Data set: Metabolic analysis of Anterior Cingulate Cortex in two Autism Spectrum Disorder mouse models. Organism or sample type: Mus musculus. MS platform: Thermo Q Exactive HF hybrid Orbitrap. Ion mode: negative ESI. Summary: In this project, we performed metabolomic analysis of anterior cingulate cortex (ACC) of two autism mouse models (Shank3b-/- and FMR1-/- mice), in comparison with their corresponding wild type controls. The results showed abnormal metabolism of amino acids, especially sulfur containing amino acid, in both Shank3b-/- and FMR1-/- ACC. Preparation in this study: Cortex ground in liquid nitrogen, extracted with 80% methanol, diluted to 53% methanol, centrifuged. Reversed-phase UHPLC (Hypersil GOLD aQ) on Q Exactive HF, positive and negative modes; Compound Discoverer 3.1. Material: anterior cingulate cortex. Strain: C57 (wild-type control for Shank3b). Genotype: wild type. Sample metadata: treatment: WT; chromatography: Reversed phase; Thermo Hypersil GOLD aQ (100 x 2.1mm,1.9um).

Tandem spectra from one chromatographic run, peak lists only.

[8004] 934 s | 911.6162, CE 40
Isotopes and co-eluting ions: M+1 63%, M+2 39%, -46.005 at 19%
(75.9847 54)
(75.9898 52)
(134.1395 54)
(157.9754 57)
(244.9131 54)
(265.2801 54)
(392.2090 52)
(540.0037 57)
(607.3629 94)
(851.5833 100)

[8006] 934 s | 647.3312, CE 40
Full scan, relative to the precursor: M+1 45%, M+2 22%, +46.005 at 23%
(76.0024 21)
(77.9447 19)
(124.8941 21)
(183.0033 18)
(198.8866 19)
(222.0004 23)
(302.2867 77)
(373.8905 23)
(647.3336 100)

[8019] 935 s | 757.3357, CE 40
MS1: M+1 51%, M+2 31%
(62.9487 13)
(84.0822 12)
(115.9211 100)
(130.9446 50)
(179.0571 13)
(210.0311 12)
(302.2735 38)
(302.3159 19)
(305.8571 12)
(519.0745 13)

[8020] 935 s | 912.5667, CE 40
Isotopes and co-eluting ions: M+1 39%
(68.0312 45)
(78.9593 65)
(85.9959 44)
(514.8684 58)
(723.6477 58)
(789.2021 47)
(852.5922 98)
(912.5712 100)

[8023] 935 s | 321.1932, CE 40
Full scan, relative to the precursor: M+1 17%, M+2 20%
(76.9703 45)
(94.9810 7)
(150.9903 5)
(172.9546 4)
(287.1506 7)
(303.1817 44)
(305.1584 8)
(321.1930 100)

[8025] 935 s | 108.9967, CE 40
(60.9754 6)
(76.9703 100)
(90.9861 7)
(94.9809 27)
(108.9967 31)

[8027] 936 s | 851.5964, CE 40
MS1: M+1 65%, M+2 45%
(230.2705 15)
(302.2814 37)
(302.3197 17)
(305.0482 14)
(326.8973 14)
(363.1467 20)
(437.1711 18)
(489.0111 14)
(607.3694 100)
(851.5880 29)

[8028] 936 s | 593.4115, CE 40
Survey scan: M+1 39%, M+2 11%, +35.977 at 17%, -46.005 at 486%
(78.9594 36)
(83.8686 34)
(302.2755 100)
(315.0495 77)
(336.6517 42)

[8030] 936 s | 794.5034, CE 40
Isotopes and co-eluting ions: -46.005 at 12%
(78.9594 66)
(255.2331 85)
(302.2890 100)
(325.9345 48)
(794.5007 89)

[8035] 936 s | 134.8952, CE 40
(99.9261 7)
(120.9779 1)
(134.8951 100)

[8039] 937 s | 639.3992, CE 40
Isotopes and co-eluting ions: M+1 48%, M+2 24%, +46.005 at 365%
(224.9716 3)
(302.3054 6)
(363.1500 30)
(379.1444 5)
(395.1758 100)
(639.3979 28)

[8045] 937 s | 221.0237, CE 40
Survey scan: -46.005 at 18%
(89.0023 10)
(172.9662 3)
(203.0132 3)
(221.0238 100)

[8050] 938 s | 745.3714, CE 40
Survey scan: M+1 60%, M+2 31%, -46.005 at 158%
(78.9591 29)
(195.1115 14)
(232.9002 14)
(281.2488 50)
(302.2902 31)
(423.1134 19)
(441.1276 26)
(501.0971 67)
(685.3522 100)
(737.9338 18)

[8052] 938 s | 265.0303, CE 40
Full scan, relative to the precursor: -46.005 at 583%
(96.9603 23)
(131.0141 20)
(133.0094 100)
(142.9250 13)
(221.0247 14)
(247.0191 11)
(265.0320 29)

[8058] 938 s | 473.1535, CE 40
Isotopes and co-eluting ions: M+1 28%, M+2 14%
(63.9056 7)
(214.9138 10)
(228.9307 31)
(270.9233 10)
(302.2816 22)
(423.1159 19)
(441.1296 7)
(455.1424 14)
(459.1393 7)
(473.1526 100)

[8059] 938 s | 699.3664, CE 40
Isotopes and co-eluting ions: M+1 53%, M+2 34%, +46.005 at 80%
(301.3314 12)
(302.2873 12)
(395.1740 15)
(423.1153 26)
(455.1410 23)
(489.2580 11)
(605.7352 12)
(639.4018 19)
(661.3780 11)
(699.3612 100)

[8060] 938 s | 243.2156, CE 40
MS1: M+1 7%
(141.9287 30)
(142.8926 7)
(142.9255 88)
(194.7860 7)
(243.2156 100)

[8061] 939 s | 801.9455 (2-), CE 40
(115.5132 50)
(121.4731 39)
(167.9190 42)
(302.2700 100)
(302.3093 93)
(555.9348 47)
(812.5370 52)

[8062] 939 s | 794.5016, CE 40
(78.9591 79)
(112.9924 32)
(255.2340 95)
(302.3072 100)
(794.4965 98)

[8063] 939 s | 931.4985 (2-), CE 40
(152.9962 13)
(237.8735 8)
(241.0133 10)
(283.2657 24)
(290.0892 11)
(302.3020 19)
(413.1486 8)
(858.5439 32)
(931.5111 100)
(1033.4056 7)

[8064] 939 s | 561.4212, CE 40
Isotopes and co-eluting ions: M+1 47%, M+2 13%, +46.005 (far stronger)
(62.2282 13)
(172.7761 15)
(561.4218 100)

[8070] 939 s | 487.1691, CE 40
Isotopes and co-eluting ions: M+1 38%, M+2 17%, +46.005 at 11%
(142.8768 7)
(147.0434 8)
(177.9427 8)
(242.9455 16)
(284.9355 12)
(302.2979 29)
(404.3336 7)
(423.1179 12)
(455.1409 20)
(487.1686 100)

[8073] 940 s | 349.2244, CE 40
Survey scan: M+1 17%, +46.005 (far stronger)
(152.8698 13)
(172.9555 18)
(236.7916 14)
(248.2126 13)
(302.2992 70)
(317.1973 16)
(349.2241 100)

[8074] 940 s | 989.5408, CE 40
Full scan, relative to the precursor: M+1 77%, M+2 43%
(302.2681 16)
(302.3100 25)
(385.7494 9)
(402.3609 9)
(420.2292 8)
(446.3879 10)
(501.0944 100)
(506.2322 10)
(727.2963 24)
(745.3094 22)

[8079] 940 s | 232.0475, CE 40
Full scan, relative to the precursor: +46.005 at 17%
(51.0165 10)
(59.0140 62)
(73.0506 12)
(75.0220 10)
(143.9256 15)
(232.0478 100)

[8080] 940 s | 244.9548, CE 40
(84.9720 5)
(101.1378 6)
(129.9088 6)
(142.9253 100)
(143.9255 11)
(167.0883 5)
(244.9561 65)

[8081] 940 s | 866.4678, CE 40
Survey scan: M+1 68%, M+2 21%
(60.0730 18)
(78.9591 100)
(196.8952 30)
(283.2661 35)
(303.2330 35)
(530.0834 20)
(748.9196 20)
(866.4551 31)

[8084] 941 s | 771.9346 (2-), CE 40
(152.9960 44)
(255.2336 47)
(281.2495 100)
(283.2658 41)
(303.2329 45)
(304.2370 45)
(305.2396 41)
(309.2798 68)
(438.1460 52)
(835.2783 55)

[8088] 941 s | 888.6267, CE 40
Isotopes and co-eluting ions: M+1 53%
(96.9604 86)
(108.9921 11)
(239.9025 11)
(255.2338 19)
(814.5263 11)
(888.6320 100)

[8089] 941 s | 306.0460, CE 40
(126.9319 31)
(174.0252 63)
(175.0212 64)
(202.9875 30)
(225.7533 31)
(288.0375 81)
(302.3042 100)
(306.0417 41)

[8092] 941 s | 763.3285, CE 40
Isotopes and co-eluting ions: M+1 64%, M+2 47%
(98.9057 8)
(129.9136 10)
(253.2164 9)
(274.8815 100)
(501.0903 48)
(519.1021 28)

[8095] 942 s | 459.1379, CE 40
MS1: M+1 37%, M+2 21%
(77.0161 15)
(176.1699 16)
(193.8214 14)
(214.9164 21)
(222.0568 14)
(270.9228 15)
(302.2661 26)
(302.3017 41)
(441.1269 22)
(459.1383 100)

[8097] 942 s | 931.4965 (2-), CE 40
(184.4339 9)
(209.0962 11)
(283.2665 13)
(290.0884 22)
(415.8618 9)
(858.5509 14)
(931.5018 100)

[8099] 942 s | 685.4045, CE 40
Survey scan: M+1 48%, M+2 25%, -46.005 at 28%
(210.9571 5)
(302.2891 4)
(363.1495 32)
(365.1289 6)
(381.1601 100)
(423.1176 6)
(441.1289 4)
(459.1350 5)
(625.3822 51)

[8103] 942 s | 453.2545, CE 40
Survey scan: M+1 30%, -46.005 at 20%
(59.0139 100)
(79.0755 31)
(268.8647 38)
(302.2993 54)

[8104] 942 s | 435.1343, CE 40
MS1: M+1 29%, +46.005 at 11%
(55.2584 27)
(68.5708 29)
(113.8132 28)
(125.1995 33)
(302.2745 73)
(302.3138 49)
(435.1340 100)

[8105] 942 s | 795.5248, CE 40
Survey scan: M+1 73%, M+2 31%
(78.9595 37)
(152.9971 20)
(281.2497 50)
(302.2860 100)
(303.2310 42)
(409.4337 19)
(795.5167 59)

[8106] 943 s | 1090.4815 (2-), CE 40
(164.1223 22)
(224.0844 19)
(290.0893 47)
(302.2757 57)
(302.3159 39)
(712.5372 20)
(1090.4729 100)
(1148.5931 30)
(1523.1348 30)
(1812.1462 27)

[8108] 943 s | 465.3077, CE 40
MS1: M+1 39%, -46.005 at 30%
(59.0139 100)
(187.9962 37)
(315.3506 34)
(333.2946 38)

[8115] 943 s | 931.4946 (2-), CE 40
(144.3006 6)
(159.9012 7)
(162.6387 7)
(290.0889 16)
(302.2885 22)
(380.6109 8)
(623.5090 8)
(931.4983 100)

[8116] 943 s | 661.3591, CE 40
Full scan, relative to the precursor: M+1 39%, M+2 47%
(51.9744 36)
(129.9079 37)
(179.1545 35)
(209.9646 40)
(294.6938 35)
(299.3370 42)
(302.2770 100)

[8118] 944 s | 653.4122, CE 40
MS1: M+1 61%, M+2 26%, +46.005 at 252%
(85.9313 28)
(116.0708 29)
(377.1607 28)
(409.1915 100)
(535.8030 27)
(564.9790 29)
(653.4133 46)

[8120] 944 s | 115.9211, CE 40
(99.9261 40)
(100.9262 1)
(115.9210 100)

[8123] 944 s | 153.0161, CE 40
(89.0026 4)
(133.0097 100)
(134.0093 5)
(149.1275 3)
(153.0160 16)

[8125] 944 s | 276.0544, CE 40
(90.9160 26)
(130.0173 80)
(131.0140 100)
(145.0294 38)
(276.0542 38)

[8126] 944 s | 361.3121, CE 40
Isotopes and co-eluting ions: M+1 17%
(193.1302 13)
(302.2721 17)
(307.8877 14)
(361.3122 100)

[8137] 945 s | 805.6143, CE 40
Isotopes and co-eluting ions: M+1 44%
(59.0139 22)
(78.9593 100)
(125.0009 21)
(155.9240 15)
(255.2345 47)
(256.2384 29)
(282.2510 23)
(302.2825 52)
(644.4964 24)

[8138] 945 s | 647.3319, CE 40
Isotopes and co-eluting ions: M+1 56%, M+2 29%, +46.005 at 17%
(78.9592 29)
(152.9961 28)
(166.9397 17)
(255.2339 66)
(302.3053 47)
(391.2291 27)
(535.6885 18)
(567.5475 18)
(586.2110 16)
(647.3327 100)

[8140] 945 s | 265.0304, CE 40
(96.9602 25)
(131.0137 13)
(133.0096 100)
(221.0242 25)
(265.0290 32)

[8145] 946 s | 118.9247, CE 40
(71.0544 1)
(99.9263 3)
(101.9242 3)
(118.9246 100)

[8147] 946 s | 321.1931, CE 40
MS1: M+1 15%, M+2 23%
(76.9704 44)
(93.0019 4)
(94.9810 6)
(150.9888 9)
(218.2495 5)
(287.1512 7)
(303.1820 45)
(321.1932 100)

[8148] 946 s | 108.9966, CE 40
(60.9752 6)
(71.9994 3)
(76.9703 100)
(90.9861 5)
(94.9808 24)
(108.9966 30)

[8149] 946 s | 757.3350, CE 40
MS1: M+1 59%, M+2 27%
(78.9594 9)
(115.9212 100)
(130.9445 28)
(302.2874 32)

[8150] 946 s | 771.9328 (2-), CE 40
(152.9963 37)
(255.2341 95)
(256.2380 64)
(281.2495 90)
(290.0900 46)
(302.2844 93)
(303.2353 42)
(304.2371 48)
(438.1472 41)
(835.2866 100)

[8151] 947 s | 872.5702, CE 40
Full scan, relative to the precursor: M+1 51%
(78.9593 59)
(221.0473 42)
(255.2334 100)
(443.9603 43)
(726.6548 45)
(798.5220 98)

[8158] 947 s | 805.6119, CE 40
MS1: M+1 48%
(78.9593 100)
(96.9704 14)
(125.0015 17)
(129.9096 10)
(255.2336 34)
(256.2375 22)
(611.4539 10)
(644.5031 44)
(670.5127 13)
(731.5776 12)

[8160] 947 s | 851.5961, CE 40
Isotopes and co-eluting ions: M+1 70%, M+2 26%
(68.1012 14)
(83.9381 15)
(84.0752 14)
(302.2948 65)
(363.1490 22)
(437.1666 18)
(471.7979 15)
(519.9502 20)
(607.3732 100)
(851.5861 56)

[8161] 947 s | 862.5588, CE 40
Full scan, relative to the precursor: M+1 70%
(78.9593 38)
(115.9214 100)
(116.9213 37)
(130.9451 43)
(132.9820 26)
(253.2191 40)
(302.2781 45)
(327.2322 38)
(568.4376 28)
(704.4667 24)

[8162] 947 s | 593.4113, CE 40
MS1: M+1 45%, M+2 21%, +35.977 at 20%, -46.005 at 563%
(302.2999 100)
(356.1702 76)
(409.9431 81)
(555.9343 77)
(591.8632 81)

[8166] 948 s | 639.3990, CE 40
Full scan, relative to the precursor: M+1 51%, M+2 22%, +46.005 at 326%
(224.9720 6)
(363.1495 37)
(379.1469 5)
(395.1757 100)
(639.3966 35)
